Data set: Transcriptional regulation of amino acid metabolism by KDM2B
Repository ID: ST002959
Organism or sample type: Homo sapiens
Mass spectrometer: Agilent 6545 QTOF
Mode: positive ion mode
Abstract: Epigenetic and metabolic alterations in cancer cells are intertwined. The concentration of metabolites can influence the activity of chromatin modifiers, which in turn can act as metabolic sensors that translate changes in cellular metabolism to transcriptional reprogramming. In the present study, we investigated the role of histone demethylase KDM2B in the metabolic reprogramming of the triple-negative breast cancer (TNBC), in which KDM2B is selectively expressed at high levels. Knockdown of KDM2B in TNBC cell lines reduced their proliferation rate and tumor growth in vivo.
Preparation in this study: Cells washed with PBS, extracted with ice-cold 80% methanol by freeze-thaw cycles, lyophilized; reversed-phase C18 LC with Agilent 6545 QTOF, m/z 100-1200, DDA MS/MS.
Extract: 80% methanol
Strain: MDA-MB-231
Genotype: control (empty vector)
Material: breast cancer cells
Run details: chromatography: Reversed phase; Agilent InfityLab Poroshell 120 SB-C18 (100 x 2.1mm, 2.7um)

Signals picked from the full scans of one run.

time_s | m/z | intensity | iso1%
92 | 275.0729 | 1.6e5 | -
92 | 130.6019 | 1.5e5 | -
93 | 322.1055 | 9.5e5 | -
93 | 739.0959 | 8.5e5 | 24
93 | 386.0251 | 7.6e5 | 17
93 | 169.0103 | 5.0e5 | -
93 | 761.0766 | 3.5e5 | -
93 | 246.1438 | 2.9e5 | -
93 | 560.0359 | 2.3e5 | -
93 | 1042.1961 | 2.2e5 | -
93 | 855.0652 | 2.1e5 | -
93 | 245.0762 | 1.7e5 | -
94 | 468.0288 | 1.2e6 | -
94 | 226.1041 | 8.2e5 | -
94 | 251.0687 | 5.1e5 | -
94 | 212.0579 | 4.2e5 | -
94 | 230.1126 | 3.9e5 | 20
94 | 511.9925 | 3.5e5 | -
94 | 408.0074 | 3.4e5 | -
94 | 380.0949 | 3.2e5 | -
94 | 877.0457 | 2.8e5 | -
94 | 538.0540 | 2.8e5 | -
94 | 273.0505 | 2.8e5 | -
94 | 344.0877 | 2.6e5 | -
94 | 446.9859 | 2.1e5 | -
94 | 175.9847 | 2.0e5 | -
94 | 531.0936 | 1.9e5 | -
94 | 405.1974 | 1.9e5 | -
94 | 369.1317 | 1.9e5 | -
94 | 368.1478 | 1.7e5 | -
94 | 433.3304 | 1.6e5 | -
94 | 775.0965 | 1.6e5 | -
94 | 267.0582 | 1.5e5 | -
94 | 313.1131 | 1.5e5 | -
94 | 235.1642 | 1.4e6 | 13
94 | 190.9919 | 1.3e6 | -
94 | 203.1383 | 1.2e6 | -
94 | 233.1123 | 1.0e6 | -
94 | 590.0894 | 5.3e5 | 23
94 | 179.0630 | 5.3e5 | -
94 | 257.1463 | 3.3e5 | -
94 | 612.0704 | 2.9e5 | -
94 | 174.1273 | 2.9e5 | -
94 | 499.1152 | 2.2e5 | -
94 | 592.9395 | 2.0e5 | -
94 | 187.0208 | 1.9e5 | -
94 | 298.0241 | 1.7e5 | -
94 | 212.9740 | 1.7e5 | -
94 | 483.9904 | 1.6e5 | -
94 | 451.1483 | 1.6e5 | -
94 | 248.9505 | 1.6e5 | -
94 | 192.1590 | 1.5e5 | -
94 | 234.0399 | 1.5e5 | -
95 | 360.0825 | 1.3e6 | -
95 | 144.0651 | 9.2e5 | -
95 | 150.9684 | 7.0e5 | -
95 | 132.9580 | 5.9e5 | -
95 | 279.1536 | 5.1e5 | -
95 | 158.9636 | 5.0e5 | -
95 | 290.1341 | 4.5e5 | -
95 | 126.0546 | 4.1e5 | -
95 | 412.0410 | 3.7e5 | -
95 | 134.9961 | 3.4e5 | -
95 | 220.0080 | 3.0e5 | -
95 | 625.0816 | 2.9e5 | -
95 | 434.0224 | 2.3e5 | -
95 | 166.0859 | 1.8e5 | -
95 | 282.0080 | 1.6e5 | -
96 | 374.0415 | 9.2e5 | 14
96 | 306.1652 | 8.4e5 | -
96 | 210.0601 | 4.5e5 | -
96 | 441.1101 | 2.1e5 | -
96 | 83.0495 | 2.1e5 | -
96 | 396.0218 | 1.8e5 | -
96 | 141.9582 | 1.8e5 | -
96 | 200.0315 | 1.8e5 | -
96 | 436.4321 | 1.5e5 | -
96 | 386.0467 | 1.5e6 | -
96 | 219.1334 | 9.9e5 | 9
96 | 178.0858 | 5.8e5 | -
96 | 227.0421 | 4.3e5 | -
96 | 176.0914 | 3.1e5 | -
96 | 380.1109 | 2.9e5 | -
97 | 137.0705 | 3.7e5 | -
97 | 234.1443 | 2.8e5 | -
97 | 762.0913 | 2.5e5 | -
98 | 112.0505 | 1.6e6 | -
98 | 352.0539 | 1.4e6 | -
98 | 993.1800 | 1.1e6 | -
98 | 139.0498 | 9.7e5 | -
98 | 150.0545 | 6.1e5 | -
98 | 228.0971 | 5.6e5 | -
98 | 158.1173 | 4.5e5 | -
98 | 300.1196 | 3.8e5 | -
98 | 655.1516 | 3.4e5 | -
98 | 346.0451 | 1.4e6 | -
98 | 671.1479 | 9.9e5 | 30
98 | 513.0625 | 4.5e5 | -
98 | 354.0947 | 4.5e5 | -
98 | 512.5585 | 3.0e5 | -
99 | 946.7247 | 1.0e6 | 76
99 | 1100.2666 | 7.4e5 | 110
99 | 215.0804 | 4.7e5 | -
99 | 143.0336 | 3.6e5 | -
99 | 429.1542 | 3.3e5 | -
99 | 669.0915 | 3.2e5 | -
99 | 945.2394 | 2.8e5 | -
99 | 1111.7591 | 2.5e5 | -
100 | 162.0216 | 1.3e6 | -
100 | 647.1625 | 6.9e5 | 30
100 | 142.0318 | 6.0e5 | -
100 | 307.1004 | 5.1e5 | -
100 | 645.1480 | 5.1e5 | -
100 | 540.1607 | 4.0e5 | -
100 | 631.1686 | 3.0e5 | -
100 | 793.1880 | 2.1e5 | -
100 | 105.6479 | 1.7e5 | -
100 | 291.0626 | 9.8e5 | -
100 | 1075.7967 | 7.8e5 | 115
100 | 307.0825 | 6.7e5 | -
100 | 245.0585 | 5.1e5 | -
100 | 322.0692 | 5.0e5 | -
100 | 321.0855 | 4.8e5 | -
100 | 274.1036 | 4.7e5 | -
100 | 361.0010 | 2.7e5 | -
100 | 304.1132 | 2.4e5 | -
100 | 1086.7885 | 2.2e5 | 156
100 | 735.1193 | 1.6e5 | -
101 | 124.0584 | 9.6e5 | -
101 | 288.2018 | 4.4e5 | -
101 | 247.1396 | 4.1e5 | -
101 | 173.0904 | 3.0e5 | -
101 | 181.0439 | 2.2e5 | -
101 | 283.2626 | 2.0e5 | -
102 | 113.0208 | 8.5e5 | -
102 | 251.0687 | 1.5e6 | -
102 | 134.0443 | 1.3e6 | -
102 | 205.0636 | 9.4e5 | -
102 | 190.1070 | 5.2e5 | -
102 | 379.1275 | 4.3e5 | -
102 | 119.0854 | 3.9e5 | -
102 | 668.0852 | 2.8e5 | -
102 | 110.0601 | 2.7e5 | -
102 | 397.1640 | 2.2e5 | -
102 | 393.0282 | 2.2e5 | -
102 | 139.0863 | 2.2e5 | -
102 | 95.0858 | 2.0e5 | -
103 | 101.0033 | 1.3e6 | -
103 | 198.0368 | 1.3e6 | -
103 | 221.9815 | 1.1e6 | -
103 | 158.0442 | 9.0e5 | -
103 | 815.0835 | 4.5e5 | -
103 | 944.2356 | 4.3e5 | -
103 | 91.0392 | 4.2e5 | -
103 | 653.1273 | 2.3e5 | -
103 | 189.9553 | 1.8e5 | -
103 | 867.9980 | 1.8e5 | -
103 | 613.1765 | 1.5e5 | -
104 | 412.1364 | 8.4e5 | -
104 | 190.9632 | 6.8e5 | -
104 | 80.0250 | 5.0e5 | -
104 | 207.9658 | 4.4e5 | -
104 | 659.1372 | 4.0e5 | -
104 | 473.1351 | 3.8e5 | -
104 | 325.1053 | 3.6e5 | -
104 | 526.1803 | 3.5e5 | -
104 | 650.9446 | 3.4e5 | -
104 | 233.9813 | 2.9e5 | -
104 | 180.0683 | 1.1e6 | -
104 | 135.0271 | 9.1e5 | -
104 | 157.0347 | 4.2e5 | -
104 | 282.1187 | 3.8e5 | -
104 | 231.0965 | 3.6e5 | -
104 | 396.9775 | 1.7e5 | -
105 | 241.0787 | 1.5e6 | 8
105 | 368.1478 | 1.1e6 | 15
105 | 365.1118 | 9.2e5 | -
105 | 171.0256 | 7.1e5 | -
105 | 169.0350 | 6.2e5 | -
105 | 131.0336 | 5.1e5 | -
105 | 172.1519 | 4.1e5 | -
105 | 196.1804 | 2.8e5 | -
105 | 87.0808 | 2.7e5 | -
105 | 302.1209 | 2.6e5 | -
105 | 229.1539 | 1.9e5 | -
105 | 757.0878 | 1.6e5 | -
106 | 206.1016 | 5.0e5 | -
106 | 375.1979 | 2.4e5 | -
106 | 257.0529 | 2.0e5 | -
106 | 384.1421 | 1.9e5 | -
106 | 188.0344 | 8.0e5 | -
106 | 225.6219 | 6.1e5 | -
106 | 187.1257 | 5.8e5 | -
106 | 264.1545 | 5.3e5 | -
106 | 450.2361 | 4.9e5 | 20
106 | 420.0552 | 2.2e5 | -
106 | 544.0809 | 1.7e5 | -
107 | 247.1281 | 1.0e6 | 12
107 | 348.1393 | 9.1e5 | -
107 | 189.1228 | 8.0e5 | -
107 | 322.1053 | 8.0e5 | 10
107 | 250.0368 | 5.9e5 | -
107 | 115.0754 | 1.8e5 | -
108 | 139.0022 | 9.3e5 | -
108 | 160.1440 | 7.0e5 | -
108 | 320.1443 | 3.7e5 | -
108 | 382.1270 | 3.2e5 | 14
108 | 360.2411 | 1.7e5 | -
108 | 292.9588 | 1.6e5 | -
109 | 175.0895 | 1.4e6 | -
109 | 405.2077 | 1.4e6 | 17
109 | 147.0283 | 1.1e6 | -
109 | 236.9971 | 8.6e5 | -
109 | 349.1226 | 5.3e5 | -
109 | 529.9836 | 4.8e5 | -
109 | 407.0416 | 4.6e5 | 15
109 | 366.0960 | 4.4e5 | 15
109 | 157.0127 | 4.3e5 | -
109 | 291.9503 | 3.8e5 | -
109 | 230.9896 | 3.8e5 | -
109 | 111.0075 | 3.2e5 | -
109 | 224.6143 | 2.7e5 | -
109 | 422.0342 | 2.4e5 | -
109 | 198.0968 | 1.9e5 | -
109 | 321.1288 | 1.9e5 | -
109 | 276.9854 | 1.7e5 | -
109 | 198.2085 | 5.5e5 | -
109 | 531.1364 | 4.0e5 | 24
109 | 89.0794 | 1.9e5 | -
109 | 526.9532 | 1.7e5 | 19
109 | 256.0794 | 1.7e5 | -
109 | 429.0245 | 1.6e5 | -
110 | 606.9183 | 6.4e5 | -
110 | 208.0630 | 2.6e5 | -
110 | 483.9900 | 2.2e5 | 13
110 | 251.0853 | 1.7e5 | -
111 | 267.1003 | 1.2e6 | -
111 | 174.1120 | 7.3e5 | -
111 | 304.1127 | 6.0e5 | 14
111 | 132.1016 | 2.9e5 | -
111 | 191.9713 | 2.7e5 | -
111 | 245.0756 | 2.7e5 | -
111 | 302.1336 | 1.8e5 | -
111 | 326.0950 | 1.8e5 | -
111 | 303.1843 | 8.4e5 | -
111 | 248.1482 | 6.3e5 | -
111 | 167.9711 | 3.0e5 | -
111 | 198.7103 | 1.9e5 | -
111 | 180.6245 | 1.7e5 | -
112 | 332.0743 | 3.2e5 | -
113 | 436.1481 | 5.9e5 | 20
113 | 155.0811 | 5.7e5 | -
113 | 297.1110 | 3.4e5 | 14
113 | 136.9527 | 3.1e5 | -
113 | 180.0860 | 2.5e5 | -
113 | 514.1074 | 2.0e5 | 21
113 | 213.0911 | 1.7e5 | -
113 | 523.0539 | 1.5e5 | -
114 | 164.9841 | 8.5e5 | -
114 | 134.0597 | 6.3e5 | -
114 | 154.0858 | 5.2e5 | -
114 | 125.0707 | 3.0e5 | -
114 | 209.0959 | 2.1e5 | -
114 | 186.0757 | 2.0e5 | -
114 | 278.5719 | 2.4e5 | -
114 | 195.0808 | 1.5e5 | -
115 | 290.1338 | 4.0e5 | -
115 | 202.1796 | 2.8e5 | -
115 | 193.9865 | 1.9e5 | -
116 | 156.0765 | 1.5e6 | -
116 | 328.1053 | 1.5e6 | 12
116 | 310.0948 | 9.2e5 | 13
116 | 129.1023 | 5.1e5 | -
116 | 186.0578 | 2.4e5 | -
116 | 139.0862 | 1.8e5 | -
116 | 523.9972 | 4.6e5 | -
116 | 348.0688 | 3.8e5 | -
117 | 314.0833 | 1.6e6 | -
117 | 96.0422 | 1.0e6 | -
117 | 107.0703 | 3.2e5 | -
117 | 379.1270 | 2.6e5 | -
117 | 158.0808 | 2.5e5 | -
117 | 205.0025 | 1.8e5 | -
117 | 262.0007 | 1.7e5 | -
118 | 303.0556 | 5.6e5 | -
118 | 232.0121 | 3.2e5 | -
118 | 689.9543 | 2.0e5 | 35
118 | 163.0595 | 1.7e5 | -
118 | 190.1069 | 1.5e6 | -
118 | 229.9742 | 7.1e5 | 6
118 | 797.2451 | 5.3e5 | 34
118 | 410.1160 | 4.6e5 | 15
118 | 168.0052 | 4.6e5 | -
118 | 359.0158 | 4.3e5 | 11
118 | 404.0137 | 3.6e5 | -
118 | 104.0707 | 3.5e5 | -
118 | 360.1392 | 3.3e5 | 15
118 | 343.0441 | 2.3e5 | -
118 | 539.1588 | 2.3e5 | 25
118 | 201.1226 | 2.2e5 | -
118 | 447.0863 | 2.1e5 | -
118 | 358.0081 | 2.0e5 | -
118 | 813.2165 | 1.6e5 | -
119 | 175.1073 | 1.4e6 | 8
119 | 187.1073 | 1.1e6 | -
119 | 260.9920 | 9.4e5 | -
119 | 390.0342 | 2.0e5 | -
120 | 139.0497 | 5.8e5 | -
120 | 265.0843 | 5.1e5 | -
120 | 274.9712 | 4.0e5 | -
120 | 246.0276 | 1.8e5 | -
120 | 217.1177 | 1.6e5 | -
120 | 184.0574 | 1.1e6 | -
120 | 446.0835 | 1.1e6 | -
120 | 487.1155 | 8.5e5 | 25
120 | 440.0956 | 6.5e5 | 20
120 | 204.1339 | 4.0e5 | -
120 | 291.1182 | 1.8e5 | -
120 | 420.1962 | 1.8e5 | -
120 | 215.1384 | 1.8e5 | -
120 | 409.1374 | 1.5e5 | -
121 | 312.0671 | 7.9e5 | -
121 | 208.0631 | 7.1e5 | -
121 | 437.1326 | 2.5e5 | 19
122 | 247.0914 | 2.0e5 | -
122 | 207.1333 | 1.9e5 | -
123 | 250.0369 | 5.6e5 | -
123 | 181.0524 | 3.7e5 | -
123 | 319.1123 | 5.4e5 | -
123 | 178.0857 | 2.8e5 | -
123 | 341.0945 | 2.6e5 | -
124 | 144.0651 | 8.2e5 | -
124 | 323.0894 | 6.1e5 | -
124 | 234.0340 | 2.5e5 | -
124 | 365.2540 | 2.3e5 | -
124 | 602.1846 | 1.6e5 | 32
124 | 205.0635 | 1.5e5 | -
125 | 102.0551 | 1.5e6 | -
125 | 322.1057 | 3.7e5 | -
125 | 304.1492 | 2.6e5 | -
125 | 275.0078 | 1.9e5 | -
125 | 288.9868 | 5.8e5 | -
125 | 184.0728 | 4.0e5 | -
125 | 334.0417 | 3.3e5 | 24
125 | 297.1078 | 2.7e5 | -
125 | 340.0797 | 2.5e5 | -
125 | 417.0908 | 1.7e5 | -
125 | 587.0353 | 1.7e5 | 50
125 | 420.5879 | 1.6e5 | -
125 | 432.0449 | 1.5e5 | -
126 | 635.1399 | 1.4e6 | 30
126 | 338.1009 | 4.8e5 | -
126 | 251.1231 | 3.7e5 | -
126 | 289.9951 | 3.3e5 | -
126 | 667.0769 | 3.2e5 | 20
126 | 326.0556 | 3.1e5 | 32
126 | 248.1484 | 2.9e5 | -
126 | 666.0682 | 2.8e5 | -
126 | 274.0223 | 2.7e5 | -
126 | 290.1337 | 2.6e5 | -
126 | 639.6154 | 2.3e5 | -
126 | 802.2214 | 2.1e5 | -
126 | 277.1387 | 2.0e5 | -
126 | 484.1165 | 1.8e5 | -
126 | 333.5376 | 1.8e5 | -
126 | 276.1175 | 1.8e5 | -
127 | 230.1854 | 7.9e5 | 11
127 | 153.0403 | 5.8e5 | -
127 | 429.1168 | 3.6e5 | 51
127 | 306.1291 | 1.6e5 | -
127 | 434.1395 | 1.6e5 | -
127 | 386.0985 | 2.2e5 | -
129 | 210.0425 | 1.5e6 | 8
129 | 248.0311 | 5.5e5 | -
129 | 266.0417 | 3.1e5 | -
129 | 280.0572 | 2.5e5 | -
129 | 327.0070 | 2.4e5 | -
129 | 199.6227 | 1.6e5 | -
129 | 232.0244 | 1.6e5 | -
129 | 540.2024 | 4.5e5 | 16
129 | 264.0708 | 2.1e5 | -
130 | 304.0650 | 1.2e6 | -
130 | 118.0863 | 1.1e6 | -
130 | 181.9867 | 9.5e5 | -
130 | 660.1731 | 7.1e5 | 23
130 | 533.1218 | 6.5e5 | 19
130 | 339.1026 | 4.9e5 | -
130 | 301.0514 | 4.5e5 | -
130 | 420.9931 | 4.3e5 | -
130 | 286.0551 | 2.7e5 | 13
130 | 207.1333 | 1.6e5 | -
130 | 628.1527 | 1.5e5 | 63
131 | 665.1279 | 1.1e6 | 25
131 | 437.1323 | 4.7e5 | 15
131 | 360.0322 | 3.7e5 | 15
131 | 295.0947 | 3.4e5 | -
131 | 318.1653 | 3.0e5 | 16
131 | 276.0708 | 3.0e5 | -
131 | 115.0389 | 2.2e5 | -
131 | 258.0602 | 2.0e5 | -
